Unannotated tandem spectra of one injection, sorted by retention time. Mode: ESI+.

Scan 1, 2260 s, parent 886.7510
{"data": [[81.0391, 5], [95.0971, 6], [109.0560, 5], [111.0250, 5], [120.9970, 4], [151.0860, 5], [183.9960, 67], [247.3011, 5], [265.0990, 9], [573.7231, 4], [575.6040, 100], [599.7361, 3], [601.5060, 8], [886.7391, 34]]}

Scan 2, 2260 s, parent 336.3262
{"data": [[57.0331, 55], [69.0340, 60], [81.0351, 72], [83.0731, 49], [97.0030, 72], [109.1060, 55], [121.0980, 48], [122.9960, 86], [148.8780, 98], [151.0520, 67], [195.0361, 33], [259.1671, 47], [318.1340, 100], [319.2930, 70]]}

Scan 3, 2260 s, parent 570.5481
{"data": [[67.0630, 32], [68.9831, 48], [71.0711, 38], [81.1021, 84], [83.1001, 36], [84.0630, 25], [85.0570, 37], [95.1291, 100], [109.0530, 86], [110.0880, 27], [123.1291, 27], [135.0320, 34], [272.2610, 23], [273.2851, 28]]}

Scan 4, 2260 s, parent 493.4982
{"data": [[56.9590, 55], [66.9340, 38], [69.0610, 43], [73.9800, 45], [80.9850, 39], [83.0090, 78], [85.1130, 100], [102.1240, 83], [149.0590, 59], [163.0500, 47], [219.2140, 51], [265.2031, 53], [433.3451, 48], [475.4120, 80]]}

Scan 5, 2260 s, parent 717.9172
{"data": [[184.0500, 56], [386.9100, 52], [427.8150, 25], [428.7750, 100], [443.7650, 35], [470.8321, 68], [484.7650, 25], [485.8011, 45], [512.8750, 73], [516.8270, 31], [523.8470, 47], [544.8361, 38], [580.8101, 43], [608.0291, 38]]}

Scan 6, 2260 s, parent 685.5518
{"data": [[81.0450, 5], [183.9310, 5], [221.1110, 5], [225.0150, 6], [239.2411, 5], [272.2520, 7], [317.1400, 52], [355.0201, 9], [355.9310, 12], [359.0611, 9], [360.0390, 20], [430.0630, 18], [520.0721, 4], [570.5340, 100]]}

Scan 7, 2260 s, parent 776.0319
{"data": [[270.9951, 84], [428.7080, 100], [429.7500, 44], [443.7601, 41], [471.8880, 42], [485.8070, 65], [513.8320, 79], [517.7711, 60], [539.7890, 33], [544.9530, 46], [545.5701, 51], [581.9880, 64], [609.0320, 41], [719.0171, 66]]}

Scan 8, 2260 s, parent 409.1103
{"data": [[56.9280, 6], [71.0410, 3], [80.9280, 4], [83.0381, 7], [97.1310, 3], [101.0120, 4], [189.1570, 5], [213.1860, 3], [228.9880, 100], [247.1751, 3], [270.9710, 86], [349.0660, 7], [352.6781, 4], [353.1880, 5]]}

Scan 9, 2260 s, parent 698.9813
{"data": [[148.9941, 34], [167.0270, 28], [220.9960, 66], [222.0701, 38], [225.0660, 94], [226.0390, 33], [239.0480, 100], [240.1041, 42], [295.0821, 48], [298.9390, 28], [369.3070, 23], [370.0271, 38], [532.7830, 22], [635.0310, 46]]}

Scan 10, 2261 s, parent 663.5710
{"data": [[369.4070, 4], [413.9050, 3], [439.2930, 17], [455.7700, 3], [495.3491, 100], [497.7770, 7], [512.9390, 6], [539.8801, 6], [550.9440, 3], [551.3890, 81], [607.4620, 40], [621.8740, 6]]}

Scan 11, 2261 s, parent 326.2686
{"data": [[56.9170, 36], [59.0241, 100], [61.8940, 12], [71.0001, 20], [81.1160, 13], [85.0250, 11], [88.0550, 51], [89.0241, 13], [117.0820, 13], [121.0211, 24], [164.8900, 11], [183.1141, 30], [241.9971, 81], [266.2510, 16]]}

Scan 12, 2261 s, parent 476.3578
{"data": [[90.9980, 15], [149.0430, 43], [167.0170, 56], [221.0150, 68], [225.0410, 80], [227.0130, 13], [239.0670, 100], [281.0690, 14], [295.0911, 70], [299.0800, 89], [313.1711, 11], [355.1041, 12], [369.1811, 74], [381.3130, 22]]}

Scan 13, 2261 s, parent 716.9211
{"data": [[384.7730, 41], [385.8240, 73], [400.7370, 28], [426.7560, 24], [427.8420, 78], [442.8051, 35], [469.9190, 65], [511.9011, 100], [516.0460, 33], [543.9080, 29], [564.9330, 23], [580.0180, 66], [592.9940, 29], [607.1010, 24]]}

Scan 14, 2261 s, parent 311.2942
{"data": [[55.0420, 4], [73.0571, 13], [83.0331, 9], [85.0420, 5], [90.9781, 16], [95.1150, 6], [97.1120, 5], [109.1391, 7], [123.0820, 4], [221.1111, 76], [225.1120, 42], [227.0121, 8], [239.0670, 100], [293.1240, 8]]}

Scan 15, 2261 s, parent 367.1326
{"data": [[57.0710, 14], [58.9320, 21], [74.0991, 6], [97.0550, 7], [101.0650, 100], [197.0350, 76], [198.1221, 85], [217.1140, 8], [244.9701, 11], [306.3721, 10], [340.2821, 12], [350.4171, 7], [353.1410, 7], [354.0451, 6]]}

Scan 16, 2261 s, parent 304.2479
{"data": [[54.9370, 10], [56.9950, 6], [69.0350, 43], [70.9870, 8], [72.9001, 6], [85.0990, 4], [88.0221, 5], [99.0100, 19], [111.1190, 100], [113.0590, 11], [142.1751, 4], [164.0451, 4], [215.0760, 9], [258.2060, 5]]}

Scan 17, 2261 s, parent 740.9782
{"data": [[68.9260, 11], [183.9481, 100], [184.9861, 14], [186.1500, 16], [299.0970, 11], [358.8310, 10], [451.7681, 14], [493.8780, 17], [495.4261, 14], [523.6310, 9], [535.9140, 35], [618.0021, 29], [634.3430, 14], [650.2180, 9]]}

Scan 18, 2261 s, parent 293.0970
{"data": [[56.9591, 9], [59.0630, 13], [69.0351, 6], [70.9860, 5], [81.0670, 5], [101.0920, 49], [102.1311, 4], [109.0920, 4], [123.0450, 100], [134.9100, 4], [148.9540, 17], [196.9920, 16], [237.1570, 10], [275.2220, 5]]}

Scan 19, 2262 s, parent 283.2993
{"data": [[54.9691, 10], [88.0940, 35], [142.0280, 100]]}

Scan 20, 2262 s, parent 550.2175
{"data": [[222.0910, 6], [222.9840, 7], [224.9991, 5], [228.0291, 5], [239.0470, 6], [240.0120, 11], [240.9510, 10], [241.9401, 5], [356.7450, 36], [372.2751, 4], [384.7790, 100], [426.8020, 66], [468.8791, 42], [510.9910, 18]]}

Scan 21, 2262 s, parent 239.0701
{"data": [[56.8931, 37], [68.9730, 21], [73.0180, 41], [81.0181, 26], [89.0680, 40], [91.0881, 77], [94.9470, 29], [104.9890, 28], [109.1190, 17], [123.0001, 27], [133.1711, 17], [137.0300, 21], [197.1130, 19], [221.1171, 100]]}

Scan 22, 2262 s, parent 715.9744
{"data": [[358.7770, 40], [386.7831, 69], [400.7150, 24], [401.7750, 25], [428.7491, 95], [470.7881, 73], [485.7950, 35], [512.8920, 100], [516.6561, 36], [523.9270, 42], [544.9440, 47], [565.7580, 27], [580.8690, 46], [608.2150, 37]]}

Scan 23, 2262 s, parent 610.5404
{"data": [[109.0451, 19], [264.1281, 30], [311.2321, 24], [313.2840, 77], [339.3351, 63], [354.9131, 16], [356.2041, 21], [357.1920, 15], [380.7381, 19], [395.6820, 15], [422.9160, 37], [464.7930, 16], [506.9770, 13], [577.4321, 100]]}

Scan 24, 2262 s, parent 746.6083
{"data": [[82.9660, 2], [86.0051, 3], [146.9310, 8], [184.0350, 100], [184.9500, 19], [286.3030, 5], [287.1111, 6], [398.8441, 2], [606.5521, 4], [623.5101, 11], [729.6810, 3]]}

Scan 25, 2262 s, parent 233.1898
{"data": [[56.9891, 100], [59.0391, 34], [68.9680, 35], [95.1030, 39], [104.9020, 31], [121.1300, 27], [145.0660, 38], [149.0900, 35], [162.9691, 32], [173.2121, 43], [177.1600, 59], [178.0120, 39], [191.1470, 57], [215.1080, 38]]}

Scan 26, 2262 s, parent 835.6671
{"data": [[86.1020, 10], [124.9201, 3], [146.8990, 5], [184.0081, 100], [185.0760, 15], [631.0240, 2], [652.6350, 48], [776.5931, 28]]}

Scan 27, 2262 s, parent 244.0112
{"data": [[54.9941, 7], [69.0041, 37], [73.0911, 7], [83.0971, 10], [97.0471, 17], [101.0220, 6], [111.0840, 6], [115.1500, 100], [117.8890, 5], [118.9570, 5], [134.0870, 8], [141.0720, 6], [161.9310, 16], [217.9341, 6]]}

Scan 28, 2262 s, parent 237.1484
{"data": [[54.8911, 51], [56.9290, 85], [59.0101, 100], [81.0530, 42], [83.1071, 71], [93.0430, 51], [107.1480, 68], [109.1130, 53], [135.0641, 42], [137.1241, 58], [177.0381, 67], [191.1371, 45], [219.1790, 54], [220.0320, 80]]}

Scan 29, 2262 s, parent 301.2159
{"data": [[56.9630, 31], [98.9960, 28], [109.0610, 33], [112.9840, 40], [133.0430, 59], [135.0450, 26], [139.9650, 24], [159.0600, 21], [173.0651, 25], [187.0530, 22], [201.0630, 24], [212.9751, 21], [255.0330, 76], [283.1260, 100]]}

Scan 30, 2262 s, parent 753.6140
{"data": [[86.0820, 3], [184.0600, 100], [184.9691, 26], [186.0080, 11], [570.5560, 6]]}

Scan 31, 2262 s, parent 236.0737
{"data": [[55.9490, 14], [56.9660, 38], [57.9880, 20], [76.9430, 6], [95.0051, 37], [102.0220, 8], [104.1220, 18], [105.0400, 6], [133.0100, 7], [140.9720, 67], [179.0161, 17], [180.0920, 35], [194.0000, 5], [219.0570, 100]]}

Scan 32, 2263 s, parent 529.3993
{"data": [[86.1120, 5], [102.0191, 13], [104.0751, 75], [184.0690, 100], [258.2690, 2], [346.3590, 2], [511.4280, 24]]}

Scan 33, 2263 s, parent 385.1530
{"data": [[72.9520, 23], [149.0240, 21], [167.0290, 20], [221.1290, 29], [223.1270, 27], [224.9790, 48], [225.9250, 35], [227.0491, 100], [239.0180, 33], [241.0311, 40], [297.1050, 24], [299.0250, 24], [301.0110, 34], [358.7640, 41]]}

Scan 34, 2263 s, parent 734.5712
{"data": [[125.0810, 2], [184.0130, 100], [185.0190, 19]]}

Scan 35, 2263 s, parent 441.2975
{"data": [[56.9380, 7], [69.0480, 6], [81.0101, 7], [83.0691, 6], [95.1321, 8], [99.0130, 100], [110.9810, 7], [159.0140, 17], [180.9940, 12], [265.1761, 9], [315.1521, 9], [352.0070, 30], [381.2021, 17], [423.2791, 5]]}

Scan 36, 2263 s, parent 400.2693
{"data": [[57.0460, 73], [71.0251, 31], [85.0620, 25], [88.0960, 76], [101.1230, 24], [111.0160, 53], [128.9641, 23], [165.0950, 23], [221.1970, 53], [239.0161, 40], [249.2540, 92], [267.0660, 78], [277.2220, 100], [295.1851, 58]]}

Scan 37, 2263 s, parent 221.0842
{"data": [[56.9501, 6], [69.0460, 3], [72.9931, 25], [74.8830, 8], [81.0730, 5], [90.9800, 17], [93.0390, 11], [95.0360, 5], [121.1110, 6], [135.0710, 3], [149.0050, 100], [177.0251, 6], [181.1120, 3], [208.9910, 9]]}

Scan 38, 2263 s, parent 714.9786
{"data": [[355.7690, 43], [383.8080, 100], [399.8181, 30], [425.7921, 85], [440.7700, 26], [467.0460, 23], [467.9170, 77], [482.7740, 42], [509.9951, 96], [513.8730, 56], [541.9490, 42], [577.8980, 77], [590.9641, 33], [605.0220, 38]]}

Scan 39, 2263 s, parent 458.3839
{"data": [[70.9600, 8], [88.0570, 23], [109.0400, 14], [127.0870, 100], [139.0610, 8], [153.0900, 14], [159.1610, 10], [164.9990, 12], [181.0970, 38], [185.0810, 15], [198.9730, 22], [202.9750, 37], [308.3081, 83], [441.3730, 9]]}

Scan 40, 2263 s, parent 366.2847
{"data": [[68.9600, 16], [74.0010, 10], [80.9800, 9], [83.0110, 17], [88.0860, 12], [97.0891, 10], [101.0371, 38], [102.0941, 12], [111.0591, 13], [135.1650, 11], [148.9851, 12], [348.2780, 10], [349.3490, 10], [366.2850, 100]]}

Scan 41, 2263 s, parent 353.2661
{"data": [[58.9010, 33], [68.9730, 39], [80.9770, 47], [83.0330, 48], [85.0870, 35], [95.1270, 45], [97.1300, 64], [99.0520, 100], [99.9290, 36], [123.0721, 33], [232.9760, 31], [265.2161, 30], [293.2101, 56], [335.4030, 53]]}

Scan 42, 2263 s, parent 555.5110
{"data": [[313.1721, 33], [315.1880, 34], [343.0811, 30], [354.9590, 43], [356.0340, 41], [358.1490, 32], [369.6900, 64], [397.4651, 75], [397.8361, 100], [439.7331, 82], [494.6771, 31], [499.9550, 32], [516.5430, 28], [537.4191, 82]]}

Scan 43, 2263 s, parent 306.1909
{"data": [[54.9310, 9], [56.9910, 6], [69.0680, 6], [72.9190, 11], [88.0990, 16], [99.0250, 100], [111.0201, 7], [113.0521, 13], [143.1370, 11], [175.1231, 8], [227.1390, 8], [245.9760, 8], [264.1070, 6], [288.1100, 14]]}

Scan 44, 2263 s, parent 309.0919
{"data": [[56.9630, 18], [58.9050, 100], [80.9010, 4], [83.0430, 3], [85.0590, 4], [95.0040, 5], [98.9991, 4], [108.9980, 5], [115.0000, 4], [120.9100, 6], [123.0871, 36], [193.1911, 3], [213.0790, 6], [291.2381, 3]]}

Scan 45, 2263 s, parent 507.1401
{"data": [[104.1330, 20], [122.9660, 100], [123.9550, 16], [353.7720, 18], [354.1160, 12], [367.3440, 14], [381.4641, 16], [381.8220, 88], [411.9420, 26], [422.1861, 11], [423.8610, 29], [466.1060, 15], [476.1240, 11], [490.1030, 11]]}

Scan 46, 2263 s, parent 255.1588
{"data": [[54.9440, 41], [56.9830, 100], [68.9940, 70], [70.9881, 24], [81.0661, 27], [82.9301, 58], [85.0020, 34], [95.0760, 29], [97.1271, 35], [121.0430, 26], [157.0511, 30], [171.1550, 25], [195.0590, 31], [199.1400, 76]]}

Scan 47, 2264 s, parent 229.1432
{"data": [[54.9821, 11], [56.9660, 10], [69.0421, 27], [83.0730, 8], [88.0600, 7], [95.0191, 13], [100.0581, 100], [105.0130, 8], [108.0820, 22], [114.0790, 16], [115.0590, 13], [150.9710, 16], [183.1851, 6], [211.0360, 7]]}

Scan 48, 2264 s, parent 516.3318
{"data": [[56.8980, 14], [95.1271, 10], [135.1730, 14], [145.1030, 9], [154.9990, 11], [203.1351, 10], [327.2151, 46], [350.4011, 10], [355.3100, 100], [403.2350, 10], [414.3390, 11], [460.3680, 23], [498.2110, 12], [498.5500, 29]]}

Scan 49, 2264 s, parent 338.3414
{"data": [[56.9600, 100], [83.0520, 35], [95.0691, 33], [97.0630, 27], [100.0590, 54], [148.9910, 26], [182.0260, 42], [209.1200, 26], [210.2601, 54], [213.2170, 38], [221.1431, 27], [227.0830, 43], [249.2110, 42], [284.1631, 32]]}

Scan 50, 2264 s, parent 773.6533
{"data": [[86.0780, 4], [146.9790, 2], [184.0580, 100], [185.0311, 14], [397.9160, 2], [424.8290, 6], [466.7570, 3], [508.8280, 3], [509.2981, 2], [512.9050, 6], [540.9230, 4], [576.9611, 3], [604.0010, 3], [649.5710, 6]]}

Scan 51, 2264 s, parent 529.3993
{"data": [[102.0640, 14], [104.0851, 69], [105.0990, 11], [184.1261, 100], [184.7850, 5], [185.1510, 34], [258.9680, 5], [334.3040, 5], [347.3351, 7], [369.3170, 29], [412.2760, 4], [494.3200, 3], [495.2841, 4], [512.3960, 22]]}

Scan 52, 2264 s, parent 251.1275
{"data": [[56.9510, 16], [58.9901, 100], [95.0341, 10], [98.9980, 26], [109.1291, 4], [120.0440, 9], [149.0450, 21], [153.0721, 11], [175.0870, 5], [177.0600, 5], [195.0600, 7], [209.0490, 6], [215.0810, 4], [233.1190, 15]]}

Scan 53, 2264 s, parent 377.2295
{"data": [[74.0161, 8], [88.1061, 7], [105.1460, 31], [129.0981, 7], [135.1400, 17], [149.0080, 7], [167.1290, 9], [179.1260, 11], [185.0481, 9], [317.8950, 7], [332.0081, 16], [335.2401, 10], [336.2200, 100], [346.1391, 8]]}

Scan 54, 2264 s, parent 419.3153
{"data": [[57.0040, 39], [70.9950, 54], [84.9570, 23], [86.0590, 22], [123.0321, 31], [133.1051, 20], [149.0470, 38], [150.0500, 32], [150.9520, 20], [171.0880, 100], [172.0921, 48], [201.9720, 17], [361.2811, 16], [403.3831, 24]]}

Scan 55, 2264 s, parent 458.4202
{"data": [[71.0240, 6], [109.0331, 17], [127.1270, 100], [139.0401, 6], [153.1141, 12], [164.9960, 4], [181.0661, 30], [185.1270, 10], [199.1100, 20], [203.0851, 50], [291.2220, 4], [308.3290, 36], [311.2580, 4], [315.1360, 5]]}

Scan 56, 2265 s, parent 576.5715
{"data": [[71.0650, 53], [83.0590, 69], [95.0850, 86], [97.0071, 100], [102.0810, 54], [109.1240, 99], [123.0350, 78], [202.0660, 75], [358.7301, 58], [384.7241, 76], [386.7360, 84], [428.7861, 71], [476.3381, 69], [477.0670, 70]]}

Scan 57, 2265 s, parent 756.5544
{"data": [[86.0700, 3], [184.0260, 100], [185.0611, 27], [186.1500, 9], [570.5881, 6]]}

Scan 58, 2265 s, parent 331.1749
{"data": [[54.9451, 9], [56.9440, 17], [81.0800, 7], [83.0070, 9], [91.0330, 16], [95.0721, 10], [97.0381, 8], [98.9301, 100], [107.9931, 12], [117.0900, 8], [148.9810, 8], [229.0340, 15], [271.1780, 12], [313.3010, 9]]}

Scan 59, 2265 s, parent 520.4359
{"data": [[85.1010, 3], [86.0450, 8], [102.0710, 30], [104.0691, 56], [133.0550, 2], [158.9900, 7], [160.2000, 3], [164.9750, 2], [183.9601, 100], [299.3501, 2], [337.1690, 2], [502.3760, 11], [502.8140, 5], [503.4041, 2]]}

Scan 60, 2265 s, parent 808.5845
{"data": [[86.1091, 6], [146.9960, 7], [184.0851, 100], [185.0260, 3], [603.5931, 5], [625.5970, 16], [749.5961, 8]]}

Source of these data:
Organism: Homo sapiens
Instrument: Orbitrap Eclipse
This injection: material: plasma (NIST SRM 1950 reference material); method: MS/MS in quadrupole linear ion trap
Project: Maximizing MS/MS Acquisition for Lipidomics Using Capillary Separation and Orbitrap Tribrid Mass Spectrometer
